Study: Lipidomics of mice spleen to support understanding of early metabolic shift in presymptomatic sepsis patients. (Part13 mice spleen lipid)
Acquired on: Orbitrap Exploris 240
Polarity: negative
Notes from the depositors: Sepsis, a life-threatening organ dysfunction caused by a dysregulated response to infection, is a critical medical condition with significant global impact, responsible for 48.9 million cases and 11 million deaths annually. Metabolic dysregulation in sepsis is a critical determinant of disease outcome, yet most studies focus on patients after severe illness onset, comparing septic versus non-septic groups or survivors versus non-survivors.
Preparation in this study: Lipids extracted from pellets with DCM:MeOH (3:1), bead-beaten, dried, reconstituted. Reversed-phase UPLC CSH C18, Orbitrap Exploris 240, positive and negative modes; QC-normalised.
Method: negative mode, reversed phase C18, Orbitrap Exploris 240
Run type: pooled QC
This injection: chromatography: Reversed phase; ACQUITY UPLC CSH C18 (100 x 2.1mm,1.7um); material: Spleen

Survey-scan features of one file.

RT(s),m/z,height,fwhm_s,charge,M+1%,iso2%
217,621.111,2.9e5,4,1,48,28
217,630.007,1.9e5,3,1,46,81
217,418.071,1.3e5,14,-,-,-
217,642.034,9.4e4,3,-,-,-
218,444.105,9.1e4,14,1,26,98
220,261.892,1.7e5,31,-,-,-
220,221.889,1.2e5,29,-,-,-
221,207.837,4.5e5,30,-,-,-
221,205.840,4.4e5,30,-,-,-
221,215.868,3.3e5,32,-,-,-
221,217.866,2.2e5,27,-,-,-
221,229.921,1.9e5,31,-,-,-
221,303.939,1.3e5,22,-,-,-
221,416.074,1.3e5,15,-,-,-
221,231.918,1.3e5,31,-,-,-
221,299.866,8.9e4,29,-,-,-
222,791.486,2.1e5,5,1,39,-
223,847.012,6.4e5,7,-,-,-
223,855.049,9.7e4,7,-,-,-
224,806.041,3.6e5,7,1,66,-
224,538.411,3.3e5,4,-,-,-
224,843.149,2.3e5,7,-,-,-
224,896.082,1.8e5,5,1,59,59
224,842.070,1.7e5,5,-,-,-
224,857.056,1.4e5,5,-,-,-
225,868.050,6.7e5,5,-,-,-
225,870.048,6.2e5,6,1,54,35
225,224.027,4.3e5,3,-,-,-
225,626.270,3.7e5,3,-,-,-
225,771.146,3.2e5,5,1,47,108
225,841.172,3.2e5,4,-,-,-
225,203.074,3.1e5,4,-,-,-
225,225.025,2.8e5,4,-,-,-
225,815.154,2.2e5,5,1,62,46
225,763.156,2.0e5,5,-,-,-
225,201.071,1.9e5,5,-,-,-
225,845.147,1.7e5,7,-,-,-
225,851.005,1.6e5,5,-,-,-
225,887.053,1.5e5,7,-,-,-
225,507.121,1.4e5,6,-,-,-
225,431.104,1.4e5,3,-,-,-
225,227.495,1.3e5,5,-,-,-
225,424.911,1.3e5,6,-,-,-
225,746.167,6.4e5,5,1,64,54
225,831.044,5.4e5,8,1,63,89
225,849.123,3.8e5,5,1,74,77
225,878.077,3.6e5,4,1,72,51
225,447.064,3.5e5,4,-,-,-
225,709.168,2.6e5,4,-,-,-
225,754.178,2.6e5,4,-,-,-
225,765.154,2.2e5,4,-,-,-
225,775.067,2.2e5,3,-,-,-
225,710.170,2.1e5,3,-,-,-
225,773.069,1.8e5,4,-,-,-
225,843.067,1.7e5,6,1,61,83
225,852.047,1.3e5,7,-,-,-
225,856.049,1.3e5,6,-,-,-
225,853.048,1.2e5,7,-,-,-
225,384.160,8.8e4,7,-,-,-
226,841.072,2.8e5,7,-,-,-
226,867.128,2.8e5,7,1,86,55
226,764.156,2.5e5,3,-,-,-
226,797.165,2.5e5,5,1,54,-
226,824.060,2.5e5,6,1,51,-
226,357.013,2.1e5,3,-,-,-
226,783.097,1.9e5,4,-,-,-
226,844.150,1.9e5,6,-,-,-
226,646.131,1.6e5,5,-,-,-
226,816.028,1.4e5,6,-,-,-
226,299.044,1.1e5,5,-,-,-
227,869.052,4.7e5,5,-,-,-
227,816.070,3.5e5,7,1,79,-
227,645.130,2.2e5,4,-,-,-
227,647.128,1.9e5,4,-,-,-
227,854.045,1.7e5,7,-,-,-
227,1348.244,1.4e5,5,-,-,-
227,888.052,1.4e5,7,-,-,-
227,754.075,3.6e5,7,1,77,45
227,850.006,2.1e5,7,-,-,-
227,669.120,1.6e5,3,-,-,-
228,443.247,5.5e5,6,1,30,9
228,734.018,3.8e5,5,1,59,94
228,738.014,1.6e5,3,1,60,-
228,483.348,1.5e5,3,1,40,-
228,767.487,1.3e5,3,-,-,-
228,479.224,8.8e4,5,-,-,-
229,559.216,6.3e5,5,1,40,14
229,568.112,6.1e5,6,1,38,81
229,588.169,1.7e5,6,1,38,-
229,578.141,6.4e5,6,1,43,49
229,572.107,1.2e5,5,-,-,-
229,591.118,1.1e5,5,-,-,-
230,204.974,1.1e5,13,-,-,-
232,595.101,4.2e5,4,1,56,36
232,205.840,4.0e5,13,-,-,-
233,774.039,3.8e5,4,1,65,73
233,755.115,3.6e5,4,1,62,53
233,784.068,3.4e5,4,1,60,44
233,721.125,1.2e5,3,1,70,75
234,217.866,1.9e5,55,-,-,-
234,209.834,1.6e5,12,-,-,-
234,231.932,1.1e5,25,-,-,-
234,207.976,1.0e5,56,-,-,-
234,313.968,9.1e4,11,-,-,-
234,215.868,3.0e5,56,-,-,-
234,416.074,1.3e5,12,-,-,-
234,303.939,1.2e5,12,-,-,-
234,504.135,1.1e5,15,-,-,-
236,261.892,2.0e5,11,-,-,-
236,418.071,9.9e4,12,1,24,39
237,492.109,1.6e5,13,1,26,85
237,715.125,2.2e5,7,1,67,52
237,263.889,1.2e5,12,-,-,-
237,831.094,1.0e5,4,1,63,51
241,867.517,2.8e5,5,1,64,19
241,219.892,2.4e5,9,-,-,-
241,671.098,2.3e5,3,-,-,-
241,672.100,1.6e5,4,1,65,28
241,265.148,9.3e4,9,-,-,-
242,454.134,4.5e5,4,1,25,66
242,448.099,3.8e5,5,1,25,11
242,803.104,3.4e5,4,1,79,67
242,731.065,3.4e5,3,1,65,57
242,383.189,3.4e5,5,1,41,10
242,402.163,3.1e5,5,1,27,33
242,504.116,2.5e5,4,1,24,74
242,221.889,2.3e5,9,-,-,-
242,421.226,2.2e5,5,1,26,-
242,729.177,2.2e5,5,1,66,51
242,445.238,2.0e5,4,1,18,-
242,297.047,1.9e5,5,-,-,-
242,468.186,1.6e5,4,1,29,61
242,519.103,1.4e5,4,1,49,30
242,283.264,1.4e5,5,-,-,-
242,294.885,1.4e5,58,-,-,-
242,650.458,1.2e5,3,1,49,-
242,491.359,1.1e5,6,1,44,-
242,321.904,1.1e5,94,-,-,-
242,343.994,9.6e4,13,-,-,-
242,507.051,9.4e4,5,-,-,-
243,412.192,3.6e5,5,1,27,-
243,641.107,3.1e5,3,1,51,39
243,505.051,2.7e5,4,-,-,-
243,495.221,2.4e5,5,1,22,-
243,203.087,1.7e5,7,-,-,-
243,667.141,1.7e5,4,1,61,58
243,506.051,1.5e5,3,-,-,-
243,821.115,1.1e5,4,1,51,48
243,474.191,1.1e5,3,-,-,-
243,721.126,3.7e5,5,1,64,74
243,748.147,2.0e5,5,1,66,47
243,685.151,1.9e5,5,1,56,51
244,784.068,1.6e5,5,1,73,72
244,885.489,1.4e5,4,1,56,-
244,947.459,1.1e5,4,1,53,-
244,655.159,2.1e5,7,1,59,50
244,774.039,1.6e5,5,1,57,74
244,755.114,1.4e5,5,1,61,53
244,731.155,1.0e5,4,1,62,55
247,510.197,5.9e5,4,1,28,59
247,546.174,5.7e5,5,1,28,98
247,604.461,2.0e5,5,1,44,-
247,550.167,1.8e5,5,1,24,-
247,229.874,1.4e5,55,-,-,-
247,470.121,9.7e4,4,1,27,96
247,521.082,9.5e4,4,1,43,-
247,512.166,8.9e4,39,1,34,-
247,818.065,6.4e5,4,1,71,78
247,210.950,5.1e5,42,-,-,-
247,808.035,3.7e5,4,1,71,110
247,223.028,3.2e5,10,-,-,-
247,828.095,2.8e5,4,1,68,48
247,299.002,2.1e5,42,-,-,-
247,431.032,1.3e5,3,1,34,-
248,502.137,1.8e5,40,-,-,-
248,504.135,1.1e5,39,-,-,-
248,745.117,9.6e4,4,1,69,53
249,758.080,6.2e5,5,1,54,61
249,768.109,1.2e5,4,1,57,45
249,744.047,1.0e5,12,-,-,-
249,762.072,9.0e4,4,1,46,-
250,740.020,2.1e5,4,1,58,61
250,738.022,1.7e5,5,1,55,-
250,746.049,1.1e5,5,1,52,-
250,711.161,1.1e5,3,1,55,40
251,743.487,9.1e4,5,1,45,-
253,843.517,2.1e5,5,1,51,19
254,654.302,2.1e5,5,1,29,-
255,812.033,1.2e5,5,1,51,-
255,580.339,9.7e4,4,-,-,-
256,799.141,3.7e5,5,1,71,53
256,808.037,2.4e5,5,1,69,96
256,820.064,1.8e5,5,1,60,39
256,255.822,2.1e5,41,-,-,-
256,819.067,1.7e5,5,-,-,-
256,418.071,1.2e5,32,-,-,-
257,861.489,1.7e5,5,1,51,-
257,923.459,1.2e5,4,1,43,15
258,834.005,9.0e4,5,1,62,79
259,416.074,1.1e5,22,-,-,-
